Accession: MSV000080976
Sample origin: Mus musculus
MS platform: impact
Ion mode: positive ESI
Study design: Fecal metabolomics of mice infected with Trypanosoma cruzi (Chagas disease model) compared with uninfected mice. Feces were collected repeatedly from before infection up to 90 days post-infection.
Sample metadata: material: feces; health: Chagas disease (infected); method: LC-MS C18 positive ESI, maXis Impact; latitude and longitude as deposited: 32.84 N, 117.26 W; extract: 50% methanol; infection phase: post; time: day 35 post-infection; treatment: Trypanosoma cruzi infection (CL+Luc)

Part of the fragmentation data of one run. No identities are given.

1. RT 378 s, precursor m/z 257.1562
strong (>30%): 93.075 95.090 107.090 109.105 143.059 170.082 184.097 197.106 216.130 217.078 225.135
medium (5-30%): 81.075 91.059 105.074 119.089 130.050 135.121 144.065 147.121 150.065 171.089 177.089 178.097 199.067 203.062 207.125 251.099 253.114

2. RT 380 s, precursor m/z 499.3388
strong (>30%): 497.309 499.340
medium (5-30%): 333.244 461.290 461.793 497.804
weak (<5%): 334.245 357.280 433.277 462.294 479.305

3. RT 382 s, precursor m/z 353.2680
strong (>30%): 119.090 133.105 135.121 147.120 149.136 161.136 215.182 353.269
medium (5-30%): 81.075 93.074 95.090 105.074 107.089 109.105 121.105 145.104 159.119 163.152 175.151 179.037 187.150 189.168 195.142 201.166 221.157 229.199 247.173 261.186

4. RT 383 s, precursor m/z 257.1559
strong (>30%): 81.076 93.075 105.073 107.090 109.105 119.090 130.050 147.120 150.065 170.081 177.089 178.097 225.135
medium (5-30%): 95.090 121.105 123.043 133.105 143.059 149.135 157.074 171.089 184.097 185.054 197.105 198.115 217.079 234.140 253.115

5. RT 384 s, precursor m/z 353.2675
strong (>30%): 179.037 353.268
medium (5-30%): 81.076 93.074 95.090 105.074 107.090 109.104 119.089 121.104 133.104 135.121 145.105 147.120 149.136 159.120 161.135 163.151 175.151 187.151 189.166 201.168 215.183 221.156 229.197 243.215 247.169 261.187

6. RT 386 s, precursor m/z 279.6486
strong (>30%): 104.110 112.996 184.075
medium (5-30%): 81.074 86.101 95.090 105.075 107.091 109.105 118.924 121.104 125.003 131.003 133.105 136.934 139.036 149.030 154.943 162.949 172.955 180.961 190.965 192.961 198.969 210.970 216.981 225.135 228.979

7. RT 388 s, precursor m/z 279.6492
strong (>30%): 104.112 112.994 136.934 184.077 198.970
medium (5-30%): 81.074 86.102 107.088 109.106 118.922 121.105 125.002 131.004 147.120 149.053 154.947 159.119 162.949 172.953 174.904 180.961 210.969 216.981 225.134 228.982 240.102 258.041

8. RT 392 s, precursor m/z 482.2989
strong (>30%): 482.299
medium (5-30%): 131.074 149.099 189.131 201.099 230.123 397.271 411.327 446.287 446.789 463.282 479.283 480.277
weak (<5%): 105.074 121.106 160.061 175.111 184.076 190.134 194.109 203.147 259.141 315.236 437.267 447.290 464.285 465.295 480.319

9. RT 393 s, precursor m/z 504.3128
strong (>30%): 468.301 504.311
medium (5-30%): 131.075 201.101 468.801 469.303 501.353 502.357
weak (<5%): 83.091 103.080 107.088 121.105 161.138 174.093 175.134 180.076 181.084 203.183 230.122 252.152 259.142 262.150 291.167 333.188 345.198 403.236 457.278 484.324

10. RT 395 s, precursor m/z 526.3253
strong (>30%): 490.315 526.325
medium (5-30%): 131.074 165.094 490.814 491.316
weak (<5%): 95.092 103.079 117.097 126.023 132.078 166.098 172.082 175.137 181.084 194.111 201.099 211.144 223.126 230.118 231.092 259.145 327.182 342.203 395.188 487.331 491.818 524.316

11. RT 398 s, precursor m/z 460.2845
strong (>30%): 151.078 460.282
medium (5-30%): 105.074 109.106 121.105 123.119 135.119 149.099 152.082 159.120 161.135 163.153 165.093 189.129 191.108 205.125
weak (<5%): 119.087 131.087 133.101 147.120 149.136 175.118 175.145 177.095 192.113 199.153 423.326 424.269

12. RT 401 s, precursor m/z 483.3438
strong (>30%): 483.344
medium (5-30%): 481.327
weak (<5%): 104.109 149.138 151.080 189.128 232.150 333.239 446.291 463.275 464.286 465.335 480.282

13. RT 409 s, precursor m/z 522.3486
strong (>30%): 184.076
medium (5-30%): 104.111 131.074 185.079 519.304 522.356
weak (<5%): 86.101 125.006 165.093 504.350 519.797 520.306

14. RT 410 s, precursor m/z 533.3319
strong (>30%): 533.333
medium (5-30%): 131.073 497.322 497.824 498.324
weak (<5%): 87.051 103.081 117.096 151.075 175.136 191.107 194.110 201.100 202.105 210.103 230.119 239.158 242.288 259.143 347.174 405.210 447.239 461.278 498.825 504.330 504.829 530.320 531.334

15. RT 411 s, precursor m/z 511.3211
strong (>30%): 511.317
medium (5-30%): 475.308
weak (<5%): 103.080 117.095 131.075 175.137 184.076 201.101 230.120 303.147 361.182 419.222 469.324 475.810 476.316 477.265 482.315 509.293

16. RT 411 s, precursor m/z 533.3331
strong (>30%): 533.331
medium (5-30%): 497.319 497.827
weak (<5%): 103.043 117.095 131.073 175.137 201.099 230.117 242.284 338.189 347.164 405.215 469.298 498.322 504.327 504.829 530.350 531.315 531.356

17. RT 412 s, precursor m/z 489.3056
strong (>30%): 487.375 489.304
medium (5-30%): 486.361
weak (<5%): 95.092 103.043 117.095 119.092 121.104 135.122 159.119 165.092 176.995 230.121 355.213 375.207 394.321 419.173 422.314 433.241 443.263 445.267 447.296 453.292 453.793 487.282

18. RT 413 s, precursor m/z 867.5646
strong (>30%): 867.564
weak (<5%): 131.074 795.545 796.548

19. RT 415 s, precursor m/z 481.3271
strong (>30%): 317.246 481.330
medium (5-30%): 184.076 187.040 318.249
weak (<5%): 104.111 125.003 149.099 165.093 188.045 240.103 375.193 479.313

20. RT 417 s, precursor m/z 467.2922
strong (>30%): 467.292
medium (5-30%): 149.099 189.130 427.287 465.300
weak (<5%): 109.104 150.099 191.105 292.299 310.313 315.225 320.203 389.221 411.361 447.304 465.256

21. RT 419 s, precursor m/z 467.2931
strong (>30%): 467.296
medium (5-30%): 119.090 149.100 189.129 199.150 226.140 292.306 389.207 428.213 429.293 465.241 465.301
weak (<5%): 95.089 133.102 159.120 176.121 203.147 315.226 355.219 411.333 464.300

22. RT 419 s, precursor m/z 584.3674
strong (>30%): 548.356 584.366
medium (5-30%): 131.074 548.856 549.361
weak (<5%): 103.081 132.078 133.088 175.137 189.117 201.098 230.121 259.140 288.156 299.140 327.177 519.333 519.839 549.860 551.343

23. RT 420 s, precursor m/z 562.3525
strong (>30%): 562.353
medium (5-30%): 131.073 526.342 526.843 527.346
weak (<5%): 85.068 103.080 117.095 132.076 146.062 147.118 172.076 175.137 194.109 201.097 230.120 245.194 259.144 288.159 327.179 429.298 430.310 443.267 473.300 491.304 492.304 509.316 527.848

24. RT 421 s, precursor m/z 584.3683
strong (>30%): 584.366
medium (5-30%): 131.073 548.355 548.857 549.360
weak (<5%): 103.079 117.094 132.076 157.126 175.134 180.106 189.115 194.109 201.099 223.132 230.120 259.140 288.163 299.143 319.178 371.241 385.221 403.231 443.266 491.271 493.301 549.864 551.338

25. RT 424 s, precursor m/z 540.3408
strong (>30%): 540.340
medium (5-30%): 504.330
weak (<5%): 99.086 103.043 115.079 117.095 131.074 132.105 175.137 201.097 233.177 259.141 269.157 361.183 371.241 389.256 419.233 433.264 451.271 487.324 504.832 505.329 505.838 511.344 511.837 535.305

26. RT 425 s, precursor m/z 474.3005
strong (>30%): 438.290 474.300
medium (5-30%): 131.074 201.100 438.791 439.291
weak (<5%): 93.075 103.080 109.106 133.107 139.026 147.120 149.099 152.036 160.062 165.094 173.088 174.092 175.136 180.079 181.085 194.109 203.109 230.122 259.139 281.143 430.306 471.346

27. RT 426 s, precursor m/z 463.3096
strong (>30%): 131.074 151.079
medium (5-30%): 95.090 103.082 123.084 123.122 132.076 133.106 135.120 149.099 150.102 152.081 163.153 165.095 177.093 189.131 191.109 205.122 292.300 313.211 331.218 371.239 403.229 415.256 433.267 451.279 461.267

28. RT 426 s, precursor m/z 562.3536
strong (>30%): 562.354
medium (5-30%): 526.343
weak (<5%): 99.083 103.043 115.079 117.094 131.076 175.136 289.131 313.198 331.210 347.167 355.228 405.204 429.295 521.292 526.843 533.354 533.861 559.353 560.851

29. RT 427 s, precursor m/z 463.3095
strong (>30%): 151.079
medium (5-30%): 131.073 152.079 191.111
weak (<5%): 95.090 103.079 123.084 147.121 149.099 315.228 403.224 425.341 433.258 434.264 460.334 461.267

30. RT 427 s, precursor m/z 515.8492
strong (>30%): 87.049 103.045 117.094 317.161 375.193 433.238 482.318 482.822 489.318 489.820 491.294 513.299 513.353 514.262 514.335
medium (5-30%): 99.086 115.076 118.098 151.084 157.124 165.088 175.137 233.178 291.217 389.254

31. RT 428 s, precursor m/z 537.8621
strong (>30%): 99.086 361.184 364.257 419.224 477.268 497.360 504.329 505.331 511.329 535.313
medium (5-30%): 131.077 157.113 165.093 175.133 238.116 255.158 303.143 371.249 495.345 499.366 511.831

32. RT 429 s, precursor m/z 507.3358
strong (>30%): 505.321
medium (5-30%): 103.042 109.106 184.082 375.203 417.237 433.249 458.340 459.311 467.347 467.844 477.320 487.311 488.311 491.288 504.295 504.809
weak (<5%): 86.101 175.150 449.339 458.842 474.297 492.265

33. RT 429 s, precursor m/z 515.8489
strong (>30%): 117.093 274.148 375.205 482.316 489.320 491.307 513.349 514.267
medium (5-30%): 103.045 131.075 433.239 495.342 514.318

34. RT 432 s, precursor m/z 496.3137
strong (>30%): 496.314
weak (<5%): 107.090 117.058 117.096 123.121 131.074 155.014 165.096 184.075 313.202 331.173 389.219 429.292 447.256 467.310 467.813 479.350 493.291 494.313

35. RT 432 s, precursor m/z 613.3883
strong (>30%): 613.387
medium (5-30%): 131.073 577.375 577.878 578.385
weak (<5%): 103.080 104.083 118.103 132.074 133.085 189.115 194.111 201.099 230.118 247.155 259.139 327.182 385.221 403.229 443.272 461.276 559.351 578.882 609.378 610.359 611.381

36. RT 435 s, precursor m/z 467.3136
strong (>30%): 467.313
medium (5-30%): 317.248
weak (<5%): 149.098 149.134 151.078 152.084 173.061 318.250 357.234 464.304 465.300

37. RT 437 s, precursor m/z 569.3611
strong (>30%): 569.360
medium (5-30%): 165.094 533.351
weak (<5%): 81.036 87.051 99.086 103.043 103.079 117.096 131.074 135.121 142.942 166.099 175.135 201.101 233.178 242.286 303.139 313.197 361.187 371.239 419.226 477.281 533.854 534.353 540.359 540.859 566.338

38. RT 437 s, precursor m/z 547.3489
strong (>30%): 547.347
medium (5-30%): 511.335 511.839
weak (<5%): 103.079 117.094 131.073 135.119 146.984 157.126 175.137 189.114 201.100 233.176 317.162 375.213 433.242 487.281 488.284 489.290 505.315 508.337 512.338 518.305 518.347 523.332 545.296 545.360

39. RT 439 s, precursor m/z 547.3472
strong (>30%): 547.347
weak (<5%): 87.048 99.085 103.043 117.094 131.072 157.125 175.135 233.177 236.075 313.207 317.157 331.211 341.301 371.245 375.198 433.238 487.284 491.283 505.321 511.336 511.840 512.340 518.342 518.841 523.330 545.285 545.349

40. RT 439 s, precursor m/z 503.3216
strong (>30%): 467.307 503.321
medium (5-30%): 131.075 467.813 468.314 500.381 501.352
weak (<5%): 103.079 122.031 157.106 164.042 175.133 192.048 201.098 230.122 259.140 345.187 389.248 461.269 467.250 467.746 468.817 501.389

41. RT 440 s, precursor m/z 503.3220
strong (>30%): 467.310 503.322
medium (5-30%): 122.030 131.074 467.813 468.315 501.359
weak (<5%): 79.059 93.072 117.096 129.073 147.119 157.106 164.039 175.137 192.049 194.110 201.098 259.145 313.202 345.191 403.239 443.352 447.292 461.266 468.817 500.346 500.388

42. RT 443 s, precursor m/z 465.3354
strong (>30%): 165.093 465.334
medium (5-30%): 95.091 119.091 147.122 149.099 151.077 161.139 165.056 166.100 189.129 191.112 205.125 294.318 313.220 317.244 381.274 463.312

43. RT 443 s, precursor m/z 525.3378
strong (>30%): 184.077 525.335
medium (5-30%): 104.112
weak (<5%): 103.081 115.080 117.096 125.003 131.075 175.135 185.079 252.130 258.111 313.201 341.307 447.263 489.330 496.335 506.363

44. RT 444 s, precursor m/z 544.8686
strong (>30%): 117.095 175.136 375.203 433.252 487.281 491.282 505.331 506.328 511.309 517.322 523.332 543.351
medium (5-30%): 103.043 131.074 184.074 389.255 511.345

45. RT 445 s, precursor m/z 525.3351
strong (>30%): 525.334
medium (5-30%): 104.111 184.076
weak (<5%): 87.049 105.114 117.060 117.095 125.002 131.072 157.104 175.137 185.077 186.081 223.111 313.204 331.175 331.205 341.302 371.243 389.218 447.258 455.324 487.324 496.324 496.834 497.333 505.302 506.362

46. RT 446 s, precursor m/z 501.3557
strong (>30%): 501.357
medium (5-30%): 467.311 467.810 499.336 499.376
weak (<5%): 99.085 109.108 131.072 154.090 166.090 208.098 498.327 499.285

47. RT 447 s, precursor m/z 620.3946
strong (>30%): 620.394
medium (5-30%): 131.074 584.386 584.886 585.390
weak (<5%): 103.080 108.090 117.095 132.079 175.136 189.115 201.098 222.138 230.123 233.176 317.182 321.238 371.212 539.999 585.889 616.869 617.387 618.410

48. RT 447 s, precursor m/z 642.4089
strong (>30%): 642.408
medium (5-30%): 117.095 131.074 165.094 469.363 606.399 606.901
weak (<5%): 99.085 103.080 132.080 166.098 175.139 186.128 189.115 199.021 233.175 259.137 327.170 385.235 389.249 391.204 403.231 429.370 469.277 470.371 607.404 607.893 639.369

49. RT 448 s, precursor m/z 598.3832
strong (>30%): 598.381
medium (5-30%): 131.074 562.370 562.869 563.375
weak (<5%): 95.087 103.080 117.094 165.085 175.136 189.116 201.096 279.234 327.185 403.233 563.877 569.381 593.346 595.295 595.366

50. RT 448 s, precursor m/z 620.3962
strong (>30%): 620.394
medium (5-30%): 131.074 584.382 584.889
weak (<5%): 87.050 103.078 115.078 117.096 132.077 157.125 175.137 223.131 230.118 233.178 247.156 260.143 313.200 321.239 353.204 371.213 443.258 502.254 559.350 585.388 591.387 591.894 617.385 617.444

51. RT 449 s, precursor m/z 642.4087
strong (>30%): 642.408
medium (5-30%): 117.095 131.074 165.094 469.365 606.397
weak (<5%): 81.034 103.079 132.080 133.087 166.099 175.135 189.112 233.179 259.142 331.212 333.154 391.201 470.367 507.273 606.898 607.402 613.402 613.900 614.409 623.362 639.418 639.474
